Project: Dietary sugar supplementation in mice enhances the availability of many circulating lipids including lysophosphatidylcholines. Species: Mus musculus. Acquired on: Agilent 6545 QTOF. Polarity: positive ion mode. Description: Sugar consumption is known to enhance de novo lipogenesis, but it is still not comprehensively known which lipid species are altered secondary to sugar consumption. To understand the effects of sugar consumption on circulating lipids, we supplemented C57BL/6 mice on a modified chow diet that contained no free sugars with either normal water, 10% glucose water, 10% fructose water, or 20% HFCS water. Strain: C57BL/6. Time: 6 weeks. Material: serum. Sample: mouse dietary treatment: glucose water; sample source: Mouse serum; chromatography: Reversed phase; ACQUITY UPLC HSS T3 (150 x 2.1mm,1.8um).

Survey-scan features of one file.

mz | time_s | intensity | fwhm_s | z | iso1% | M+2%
933.5 | 996 | 5.8e2 | 6 | - | - | -
930.6 | 996 | 5.6e2 | 7 | - | - | -
394.4 | 996 | 4.7e2 | 6 | - | - | -
654.6 | 996 | 4.2e2 | 5 | - | - | -
619.4 | 996 | 1.1e3 | 5 | 1 | 49 | -
280.3 | 996 | 9.8e2 | 12 | - | - | -
935.6 | 997 | 5.3e2 | 5 | - | - | -
339.3 | 997 | 4.9e2 | 8 | - | - | -
855.6 | 997 | 4.0e2 | 5 | - | - | -
653.6 | 997 | 1.4e3 | 8 | - | - | -
838.6 | 997 | 6.7e2 | 7 | 1 | 63 | -
479.4 | 997 | 5.6e2 | 6 | - | - | -
857.6 | 997 | 5.4e2 | 8 | - | - | -
257.1 | 997 | 5.3e2 | 5 | - | - | -
385.3 | 997 | 4.0e2 | 6 | - | - | -
934.5 | 997 | 3.1e2 | 4 | - | - | -
1087.5 | 997 | 3.0e2 | 2 | - | - | -
409.3 | 998 | 1.5e3 | 5 | 1 | 37 | -
1502.9 | 998 | 1.2e3 | 6 | 1 | 86 | -
673.5 | 998 | 7.9e2 | 11 | 1 | 49 | -
667.6 | 998 | 3.8e2 | 4 | - | - | -
175.1 | 998 | 3.5e2 | 3 | - | - | -
582.5 | 998 | 6.7e2 | 6 | 1 | 54 | -
679.6 | 998 | 6.6e2 | 7 | - | - | -
383.3 | 998 | 5.6e2 | 8 | - | - | -
161.1 | 998 | 5.2e2 | 8 | - | - | -
847.6 | 998 | 4.3e2 | 2 | - | - | -
215.0 | 998 | 2.7e2 | 4 | - | - | -
1480.9 | 999 | 1.3e3 | 6 | 1 | 96 | -
818.6 | 999 | 1.0e3 | 8 | 1 | 58 | -
284.3 | 999 | 6.8e2 | 12 | - | - | -
936.6 | 999 | 4.5e2 | 11 | - | - | -
558.5 | 999 | 4.0e2 | 5 | - | - | -
837.6 | 999 | 3.7e2 | 6 | - | - | -
856.6 | 999 | 9.9e2 | 9 | - | - | -
625.5 | 999 | 6.7e2 | 2 | - | - | -
596.5 | 999 | 5.1e2 | 6 | - | - | -
789.5 | 999 | 4.6e2 | 7 | - | - | -
515.4 | 999 | 3.7e2 | 4 | - | - | -
846.5 | 1000 | 9.2e2 | 6 | 1 | 52 | -
915.5 | 1000 | 5.0e2 | 8 | - | - | -
283.3 | 1000 | 1.5e3 | 7 | - | - | -
836.6 | 1000 | 1.0e3 | 8 | - | - | -
1454.9 | 1000 | 7.9e2 | 5 | 1 | 84 | -
1476.9 | 1000 | 5.8e2 | 5 | 1 | 73 | -
819.1 | 1000 | 5.1e2 | 5 | - | - | -
666.6 | 1001 | 4.5e2 | 4 | - | - | -
469.4 | 1001 | 3.9e2 | 2 | - | - | -
264.9 | 1001 | 2.9e2 | 5 | - | - | -
769.6 | 1002 | 3.9e2 | 7 | - | - | -
1006.5 | 1002 | 3.0e2 | 2 | - | - | -
788.6 | 1002 | 7.6e2 | 3 | - | - | -
535.4 | 1002 | 3.5e2 | 3 | - | - | -
1568.2 | 1002 | 3.3e2 | 3 | - | - | -
864.5 | 1003 | 8.9e2 | 22 | - | - | -
898.6 | 1003 | 4.0e2 | 8 | 1 | 80 | -
484.4 | 1003 | 3.2e2 | 21 | - | - | -
220.9 | 1003 | 7.1e2 | 20 | - | - | -
660.5 | 1004 | 4.2e2 | 38 | - | - | -
983.5 | 1004 | 3.8e2 | 9 | - | - | -
1590.1 | 1004 | 3.3e2 | 3 | - | - | -
891.5 | 1004 | 1.5e3 | 21 | 1 | 77 | 27
1004.5 | 1004 | 6.6e2 | 11 | - | - | -
942.5 | 1005 | 4.9e2 | 9 | - | - | -
1026.5 | 1005 | 4.4e2 | 10 | 1 | 57 | -
1569.2 | 1005 | 3.9e2 | 4 | - | - | -
818.6 | 1005 | 1.5e3 | 7 | 1 | 48 | -
982.5 | 1005 | 8.4e2 | 8 | - | - | -
807.1 | 1006 | 1.0e3 | 6 | - | - | -
1005.5 | 1006 | 3.6e2 | 7 | - | - | -
767.6 | 1007 | 4.1e2 | 3 | - | - | -
841.6 | 1008 | 3.3e2 | 4 | - | - | -
528.4 | 1009 | 5.0e2 | 63 | - | - | -
792.5 | 1009 | 1.3e3 | 6 | - | - | -
788.6 | 1009 | 5.5e2 | 7 | - | - | -
836.6 | 1009 | 3.4e2 | 8 | - | - | -
990.4 | 1009 | 2.4e2 | 3 | - | - | -
805.6 | 1010 | 4.3e2 | 4 | - | - | -
860.5 | 1010 | 3.1e2 | 4 | - | - | -
818.6 | 1010 | 1.5e3 | 3 | - | - | -
849.6 | 1010 | 3.4e2 | 4 | - | - | -
284.3 | 1010 | 2.8e2 | 4 | - | - | -
767.6 | 1011 | 8.9e2 | 6 | - | - | -
798.6 | 1011 | 3.8e2 | 3 | - | - | -
946.5 | 1011 | 2.4e2 | 5 | - | - | -
807.6 | 1012 | 4.1e2 | 8 | - | - | -
794.6 | 1012 | 3.1e2 | 5 | - | - | -
724.6 | 1012 | 4.8e2 | 5 | - | - | -
445.4 | 1012 | 3.5e2 | 5 | - | - | -
704.5 | 1012 | 3.4e2 | 5 | - | - | -
469.4 | 1012 | 2.8e2 | 4 | - | - | -
819.6 | 1013 | 5.2e2 | 2 | - | - | -
511.4 | 1013 | 4.1e2 | 4 | - | - | -
900.6 | 1013 | 3.0e2 | 6 | - | - | -
917.6 | 1014 | 2.9e2 | 3 | - | - | -
264.9 | 1016 | 6.0e2 | 18 | - | - | -
242.9 | 1017 | 6.4e2 | 17 | - | - | -
937.6 | 1017 | 3.3e2 | 2 | - | - | -
796.5 | 1019 | 9.6e2 | 9 | - | - | -
906.6 | 1020 | 1.6e3 | 6 | 1 | 59 | 19
889.6 | 1020 | 1.2e3 | 6 | 1 | 48 | -
933.5 | 1020 | 8.4e2 | 7 | 1 | 60 | -
912.6 | 1020 | 1.2e3 | 6 | 1 | 33 | -
936.6 | 1021 | 2.9e2 | 10 | - | - | -
486.4 | 1022 | 1.0e3 | 5 | - | - | -
794.6 | 1022 | 9.0e2 | 2 | 1 | 32 | -
766.6 | 1022 | 5.4e2 | 5 | 1 | 76 | -
830.6 | 1022 | 3.3e2 | 7 | - | - | -
924.3 | 1022 | 8.9e2 | 5 | - | - | -
563.6 | 1022 | 6.0e2 | 9 | 1 | 58 | -
487.4 | 1022 | 5.5e2 | 4 | - | - | -
925.3 | 1023 | 8.4e2 | 5 | 1 | 80 | -
430.4 | 1023 | 7.1e2 | 8 | - | - | -
686.6 | 1023 | 5.7e2 | 5 | - | - | -
616.5 | 1023 | 4.6e2 | 39 | - | - | -
156.1 | 1023 | 3.7e2 | 6 | - | - | -
747.6 | 1023 | 3.0e2 | 5 | - | - | -
257.3 | 1023 | 1.1e3 | 4 | - | - | -
1215.7 | 1023 | 5.1e2 | 4 | 1 | 73 | -
794.5 | 1023 | 4.8e2 | 7 | - | - | -
1199.8 | 1023 | 4.0e2 | 4 | 1 | 84 | -
383.3 | 1023 | 3.8e2 | 2 | - | - | -
597.5 | 1024 | 7.2e2 | 4 | - | - | -
731.6 | 1024 | 6.6e2 | 2 | - | - | -
766.6 | 1024 | 5.5e2 | 6 | - | - | -
346.3 | 1024 | 5.0e2 | 6 | - | - | -
556.5 | 1024 | 4.9e2 | 6 | - | - | -
704.5 | 1024 | 4.0e2 | 20 | - | - | -
819.6 | 1024 | 3.3e2 | 7 | - | - | -
184.2 | 1024 | 3.6e2 | 3 | - | - | -
592.6 | 1025 | 1.6e3 | 4 | 1 | 40 | 18
809.6 | 1025 | 1.3e3 | 9 | - | - | -
790.6 | 1025 | 1.2e3 | 7 | 1 | 53 | -
369.4 | 1025 | 8.6e2 | 9 | 1 | 35 | -
263.2 | 1025 | 6.3e2 | 7 | - | - | -
509.5 | 1025 | 6.3e2 | 4 | - | - | -
718.6 | 1025 | 6.0e2 | 10 | 1 | 53 | -
652.6 | 1025 | 4.0e2 | 6 | - | - | -
170.2 | 1025 | 3.8e2 | 4 | - | - | -
828.6 | 1025 | 3.4e2 | 5 | - | - | -
778.6 | 1025 | 3.2e2 | 4 | - | - | -
952.6 | 1025 | 2.3e2 | 3 | - | - | -
742.6 | 1025 | 1.5e3 | 7 | 1 | 45 | 19
265.3 | 1025 | 9.2e2 | 8 | - | - | -
483.4 | 1025 | 3.6e2 | 7 | - | - | -
800.6 | 1025 | 3.3e2 | 2 | - | - | -
427.4 | 1025 | 3.2e2 | 6 | - | - | -
893.6 | 1025 | 2.7e2 | 2 | - | - | -
832.6 | 1026 | 1.7e3 | 3 | - | - | -
822.6 | 1026 | 3.4e2 | 9 | - | - | -
820.5 | 1026 | 3.1e2 | 3 | - | - | -
798.6 | 1026 | 1.1e3 | 3 | 1 | 58 | -
524.5 | 1026 | 4.6e2 | 3 | - | - | -
943.6 | 1026 | 4.5e2 | 8 | - | - | -
391.3 | 1026 | 4.5e2 | 8 | - | - | -
804.6 | 1026 | 3.8e2 | 7 | - | - | -
247.2 | 1026 | 3.7e2 | 5 | - | - | -
777.6 | 1027 | 8.2e2 | 6 | - | - | -
198.2 | 1027 | 4.8e2 | 6 | - | - | -
813.6 | 1027 | 4.6e2 | 7 | - | - | -
753.6 | 1027 | 1.3e3 | 8 | 1 | 50 | -
878.6 | 1027 | 1.1e3 | 6 | 1 | 57 | -
1054.5 | 1027 | 8.7e2 | 11 | 1 | 49 | -
776.6 | 1027 | 6.7e2 | 6 | - | - | -
1076.5 | 1027 | 4.4e2 | 10 | - | - | -
908.6 | 1027 | 2.9e2 | 11 | - | - | -
1668.2 | 1028 | 1.7e3 | 4 | 1 | 112 | -
857.1 | 1028 | 1.7e3 | 8 | 1 | 30 | -
892.7 | 1028 | 1.6e3 | 7 | 1 | 58 | -
780.6 | 1028 | 1.5e3 | 7 | 1 | 55 | 21
914.5 | 1028 | 9.8e2 | 12 | 1 | 64 | -
816.6 | 1028 | 9.2e2 | 10 | 1 | 70 | -
1273.9 | 1028 | 7.6e2 | 5 | - | - | -
184.1 | 1028 | 6.7e2 | 7 | - | - | -
1690.2 | 1028 | 6.2e2 | 5 | 1 | 117 | -
1273.4 | 1028 | 5.8e2 | 5 | 1 | 113 | -
285.3 | 1028 | 4.4e2 | 8 | - | - | -
846.1 | 1028 | 4.3e2 | 6 | - | - | -
1032.5 | 1028 | 1.0e3 | 10 | 1 | 68 | -
955.6 | 1029 | 3.3e2 | 4 | - | - | -
894.7 | 1029 | 3.0e2 | 3 | - | - | -
992.6 | 1030 | 4.6e2 | 12 | 1 | 73 | -
744.6 | 1030 | 5.1e2 | 7 | - | - | -
967.1 | 1030 | 2.7e2 | 6 | - | - | -
926.6 | 1031 | 5.6e2 | 10 | - | - | -
746.5 | 1032 | 1.1e3 | 6 | 1 | 41 | -
820.6 | 1032 | 6.2e2 | 6 | 1 | 55 | -
864.5 | 1032 | 3.1e2 | 7 | - | - | -
882.6 | 1033 | 4.5e2 | 9 | - | - | -
925.6 | 1033 | 1.5e3 | 11 | - | - | -
769.6 | 1033 | 4.5e2 | 5 | - | - | -
634.5 | 1033 | 3.6e2 | 3 | - | - | -
716.4 | 1033 | 3.2e2 | 2 | - | - | -
936.6 | 1033 | 3.0e2 | 7 | - | - | -
744.6 | 1034 | 9.6e2 | 2 | - | - | -
634.5 | 1034 | 5.1e2 | 4 | - | - | -
242.9 | 1035 | 4.5e2 | 3 | - | - | -
917.5 | 1035 | 3.1e2 | 10 | - | - | -
283.3 | 1035 | 8.1e2 | 9 | - | - | -
346.3 | 1035 | 4.5e2 | 4 | - | - | -
484.4 | 1035 | 3.9e2 | 39 | - | - | -
569.4 | 1035 | 3.4e2 | 2 | - | - | -
547.4 | 1036 | 6.1e2 | 5 | - | - | -
694.5 | 1036 | 9.3e2 | 6 | 1 | 38 | -
708.5 | 1037 | 5.8e2 | 5 | - | - | -
766.6 | 1037 | 4.8e2 | 7 | - | - | -
849.5 | 1037 | 2.3e2 | 6 | - | - | -
745.6 | 1037 | 6.1e2 | 9 | - | - | -
750.5 | 1038 | 1.3e3 | 9 | - | - | -
665.6 | 1038 | 5.1e2 | 12 | - | - | -
841.5 | 1038 | 9.1e2 | 10 | - | - | -
820.1 | 1038 | 8.3e2 | 5 | - | - | -
650.6 | 1038 | 4.7e2 | 5 | - | - | -
1002.5 | 1038 | 4.1e2 | 10 | 1 | 72 | -
582.5 | 1039 | 9.2e2 | 6 | - | - | -
819.6 | 1039 | 8.2e2 | 7 | 1 | 51 | -
809.1 | 1039 | 3.4e2 | 3 | - | - | -
882.0 | 1039 | 4.1e2 | 5 | - | - | -
842.5 | 1040 | 7.6e2 | 10 | - | - | -
1199.9 | 1040 | 4.7e2 | 5 | - | - | -
1616.2 | 1040 | 3.5e2 | 4 | 1 | 88 | -
840.5 | 1040 | 1.6e3 | 9 | - | - | -
980.5 | 1040 | 9.5e2 | 9 | 1 | 58 | -
818.6 | 1040 | 8.6e2 | 9 | 1 | 44 | -
918.6 | 1040 | 8.0e2 | 17 | - | - | -
1200.4 | 1040 | 5.1e2 | 11 | - | - | -
616.5 | 1040 | 4.7e2 | 9 | - | - | -
986.5 | 1040 | 3.2e2 | 4 | - | - | -
804.6 | 1041 | 7.4e2 | 7 | 1 | 46 | -
881.5 | 1041 | 4.7e2 | 7 | - | - | -
866.5 | 1041 | 3.2e2 | 8 | - | - | -
798.6 | 1041 | 8.3e2 | 10 | - | - | -
1192.3 | 1041 | 4.5e2 | 6 | - | - | -
1191.8 | 1041 | 4.1e2 | 5 | - | - | -
1273.3 | 1041 | 4.1e2 | 4 | - | - | -
1261.8 | 1041 | 3.8e2 | 5 | - | - | -
1272.8 | 1041 | 3.6e2 | 5 | - | - | -
1272.3 | 1041 | 2.8e2 | 4 | - | - | -
1250.8 | 1041 | 2.8e2 | 2 | - | - | -
1261.3 | 1041 | 2.4e2 | 3 | - | - | -
1542.6 | 1042 | 9.0e2 | 5 | 1 | 66 | -
1196.9 | 1042 | 6.4e2 | 5 | - | - | -
1197.4 | 1042 | 5.9e2 | 5 | - | - | -
1151.9 | 1042 | 5.8e2 | 5 | - | - | -
1204.8 | 1042 | 5.1e2 | 4 | 1 | 98 | -
1196.4 | 1042 | 4.8e2 | 6 | - | - | -
770.6 | 1042 | 4.8e2 | 8 | - | - | -
1151.4 | 1042 | 4.1e2 | 6 | 1 | 99 | -
1262.3 | 1042 | 4.0e2 | 5 | - | - | -
828.6 | 1042 | 2.4e2 | 3 | - | - | -
184.1 | 1042 | 9.4e2 | 13 | - | - | -
757.6 | 1042 | 4.2e2 | 7 | - | - | -
844.5 | 1042 | 3.4e2 | 8 | - | - | -
1611.1 | 1042 | 3.1e2 | 3 | - | - | -
780.1 | 1042 | 2.9e2 | 3 | - | - | -
832.6 | 1043 | 1.6e3 | 2 | - | - | -
958.5 | 1043 | 1.5e3 | 10 | 1 | 44 | -
1192.8 | 1043 | 3.9e2 | 3 | - | - | -
779.6 | 1043 | 3.8e2 | 4 | - | - | -
1191.3 | 1043 | 3.5e2 | 4 | - | - | -
1523.2 | 1043 | 7.5e2 | 5 | - | - | -
716.4 | 1043 | 3.4e2 | 21 | - | - | -
672.4 | 1043 | 2.6e2 | 3 | - | - | -
673.5 | 1044 | 7.3e2 | 5 | - | - | -
1205.3 | 1044 | 5.5e2 | 7 | - | - | -
726.5 | 1044 | 4.8e2 | 7 | - | - | -
687.6 | 1044 | 4.0e2 | 6 | - | - | -
893.0 | 1044 | 3.3e2 | 6 | - | - | -
814.1 | 1044 | 2.9e2 | 4 | - | - | -
919.5 | 1044 | 5.1e2 | 12 | - | - | -
528.4 | 1045 | 3.4e2 | 3 | - | - | -
1187.9 | 1045 | 1.4e3 | 5 | 1 | 49 | -
1187.4 | 1045 | 1.0e3 | 5 | 1 | 108 | -
1568.2 | 1045 | 4.9e2 | 5 | 1 | 59 | -
1567.7 | 1045 | 3.2e2 | 3 | 1 | 94 | -
1567.2 | 1045 | 2.5e2 | 3 | - | - | -
1217.4 | 1045 | 2.3e2 | 3 | - | - | -
1592.2 | 1046 | 1.0e3 | 6 | 1 | 148 | -
793.6 | 1046 | 7.6e2 | 7 | - | - | -
814.5 | 1046 | 5.0e2 | 6 | - | - | -
752.6 | 1046 | 3.6e2 | 7 | - | - | -
1176.9 | 1046 | 3.0e2 | 3 | - | - | -
700.5 | 1046 | 2.7e2 | 4 | - | - | -
796.6 | 1046 | 1.0e3 | 8 | 1 | 65 | -
797.1 | 1047 | 1.1e3 | 4 | - | - | -
796.1 | 1047 | 4.2e2 | 4 | - | - | -
1200.9 | 1047 | 4.1e2 | 4 | - | - | -
1592.7 | 1047 | 3.7e2 | 2 | - | - | -
1546.2 | 1047 | 3.7e2 | 7 | - | - | -
1030.5 | 1047 | 3.6e2 | 5 | - | - | -
792.6 | 1047 | 1.3e3 | 7 | - | - | -
1213.4 | 1047 | 1.1e3 | 5 | 1 | 26 | -
890.5 | 1047 | 5.0e2 | 9 | - | - | -
917.6 | 1048 | 9.9e2 | 11 | - | - | -
1212.4 | 1048 | 8.5e2 | 5 | - | - | -
1237.9 | 1048 | 6.3e2 | 4 | - | - | -
1618.2 | 1048 | 5.0e2 | 4 | 1 | 66 | -
822.6 | 1048 | 4.5e2 | 7 | - | - | -
968.6 | 1048 | 2.8e2 | 5 | - | - | -
1212.9 | 1048 | 1.3e3 | 4 | 1 | 45 | -
1008.5 | 1048 | 6.6e2 | 9 | 1 | 60 | -
1642.2 | 1048 | 5.5e2 | 4 | 1 | 157 | -
1225.9 | 1048 | 4.1e2 | 3 | - | - | -
1201.4 | 1048 | 3.9e2 | 3 | - | - | -
876.6 | 1048 | 3.9e2 | 5 | - | - | -
1225.4 | 1048 | 2.6e2 | 5 | - | - | -
1620.2 | 1049 | 1.3e3 | 6 | 1 | 104 | -
822.1 | 1049 | 8.0e2 | 6 | - | - | -
820.6 | 1049 | 6.9e2 | 5 | - | - | -
1226.4 | 1049 | 3.6e2 | 3 | - | - | -
551.6 | 1049 | 6.1e2 | 7 | - | - | -
1237.4 | 1049 | 4.6e2 | 3 | 1 | 119 | -
530.4 | 1050 | 9.6e2 | 6 | - | - | -
1180.2 | 1050 | 5.6e2 | 6 | - | - | -
1238.9 | 1050 | 3.2e2 | 4 | - | - | -
854.6 | 1050 | 9.1e2 | 7 | - | - | -
821.6 | 1050 | 8.4e2 | 6 | - | - | -
1597.2 | 1050 | 5.0e2 | 6 | - | - | -
1179.7 | 1050 | 4.7e2 | 5 | - | - | -
660.5 | 1050 | 3.8e2 | 26 | - | - | -
550.6 | 1051 | 1.2e3 | 9 | - | - | -
820.6 | 1051 | 8.7e2 | 2 | - | - | -
859.6 | 1051 | 7.1e2 | 7 | - | - | -
794.6 | 1051 | 5.1e2 | 11 | - | - | -
1169.2 | 1051 | 4.5e2 | 5 | - | - | -
1507.9 | 1051 | 4.4e2 | 5 | - | - | -
678.5 | 1051 | 2.5e2 | 3 | - | - | -
1168.7 | 1051 | 4.7e2 | 6 | 1 | 79 | -
868.7 | 1052 | 1.3e3 | 5 | 1 | 52 | -
775.4 | 1052 | 5.6e2 | 6 | - | - | -
855.6 | 1052 | 5.3e2 | 7 | - | - | -
413.4 | 1052 | 3.7e2 | 2 | - | - | -
704.5 | 1052 | 3.4e2 | 8 | - | - | -
775.9 | 1052 | 2.9e2 | 3 | - | - | -
1144.7 | 1052 | 2.3e2 | 3 | - | - | -
742.0 | 1053 | 4.3e2 | 5 | - | - | -
742.5 | 1053 | 4.2e2 | 5 | - | - | -
651.6 | 1053 | 3.4e2 | 4 | - | - | -
726.5 | 1053 | 3.3e2 | 3 | - | - | -
848.6 | 1054 | 1.3e3 | 5 | - | - | -
858.6 | 1054 | 1.2e3 | 8 | - | - | -
774.9 | 1054 | 6.9e2 | 6 | - | - | -
770.6 | 1054 | 4.6e2 | 8 | - | - | -
860.6 | 1054 | 3.3e2 | 6 | - | - | -
1156.2 | 1054 | 3.0e2 | 6 | - | - | -
761.9 | 1055 | 5.1e2 | 4 | - | - | -
820.6 | 1055 | 7.8e2 | 3 | - | - | -
594.5 | 1055 | 4.9e2 | 5 | - | - | -
1144.2 | 1055 | 3.5e2 | 4 | - | - | -
751.6 | 1056 | 1.1e3 | 2 | - | - | -
429.4 | 1056 | 4.6e2 | 16 | - | - | -
1154.7 | 1056 | 3.7e2 | 3 | - | - | -
492.4 | 1056 | 9.5e2 | 5 | 1 | 39 | -
821.1 | 1058 | 1.0e3 | 8 | - | - | -
1618.2 | 1058 | 3.0e2 | 5 | 1 | 111 | -
820.6 | 1059 | 1.0e3 | 4 | - | - | -
796.1 | 1059 | 7.3e2 | 11 | - | - | -
1536.2 | 1059 | 7.2e2 | 6 | 1 | 101 | -
710.6 | 1059 | 5.4e2 | 6 | - | - | -
1546.2 | 1059 | 2.9e2 | 4 | - | - | -
795.6 | 1059 | 7.3e2 | 9 | - | - | -
1213.9 | 1059 | 6.1e2 | 6 | - | - | -
283.3 | 1059 | 6.0e2 | 9 | - | - | -
1214.4 | 1059 | 5.6e2 | 6 | - | - | -
848.6 | 1059 | 5.5e2 | 4 | - | - | -
1188.4 | 1059 | 2.9e2 | 3 | - | - | -
1620.2 | 1059 | 2.7e2 | 3 | - | - | -
766.6 | 1060 | 4.9e2 | 7 | - | - | -
1594.7 | 1060 | 4.3e2 | 5 | - | - | -
1201.4 | 1060 | 1.2e3 | 6 | 1 | 114 | -
820.6 | 1060 | 8.6e2 | 5 | - | - | -
844.7 | 1060 | 8.4e2 | 12 | 1 | 59 | -
1007.5 | 1060 | 5.2e2 | 11 | - | - | -
730.6 | 1060 | 4.8e2 | 4 | - | - | -
1188.9 | 1060 | 3.7e2 | 4 | - | - | -
1213.4 | 1061 | 5.1e2 | 6 | - | - | -
682.5 | 1061 | 4.7e2 | 7 | - | - | -
1230.9 | 1061 | 4.4e2 | 4 | 1 | 70 | -
1244.4 | 1061 | 3.3e2 | 6 | - | - | -
1243.9 | 1061 | 3.1e2 | 4 | 1 | 119 | -
798.1 | 1061 | 1.7e3 | 6 | 1 | 23 | -
797.6 | 1061 | 1.2e3 | 7 | 1 | 69 | -
830.6 | 1061 | 5.2e2 | 11 | - | - | -
1595.7 | 1061 | 3.5e2 | 2 | - | - | -
907.6 | 1062 | 4.2e2 | 5 | - | - | -
1189.4 | 1062 | 3.4e2 | 4 | - | - | -
1236.4 | 1062 | 2.7e2 | 4 | - | - | -
984.5 | 1062 | 1.2e3 | 10 | - | - | -
1006.5 | 1062 | 7.5e2 | 11 | - | - | -
945.6 | 1062 | 4.1e2 | 13 | - | - | -
568.4 | 1062 | 3.7e2 | 3 | - | - | -
908.1 | 1062 | 3.4e2 | 3 | - | - | -
1231.4 | 1062 | 3.2e2 | 4 | - | - | -
840.6 | 1062 | 3.1e2 | 5 | - | - | -
870.6 | 1063 | 4.0e2 | 8 | 1 | 62 | -
919.1 | 1063 | 3.1e2 | 3 | - | - | -
866.5 | 1064 | 1.7e3 | 14 | 1 | 62 | -
818.6 | 1064 | 1.4e3 | 7 | 1 | 51 | -
985.6 | 1064 | 6.2e2 | 12 | - | - | -
919.6 | 1064 | 3.0e2 | 9 | - | - | -
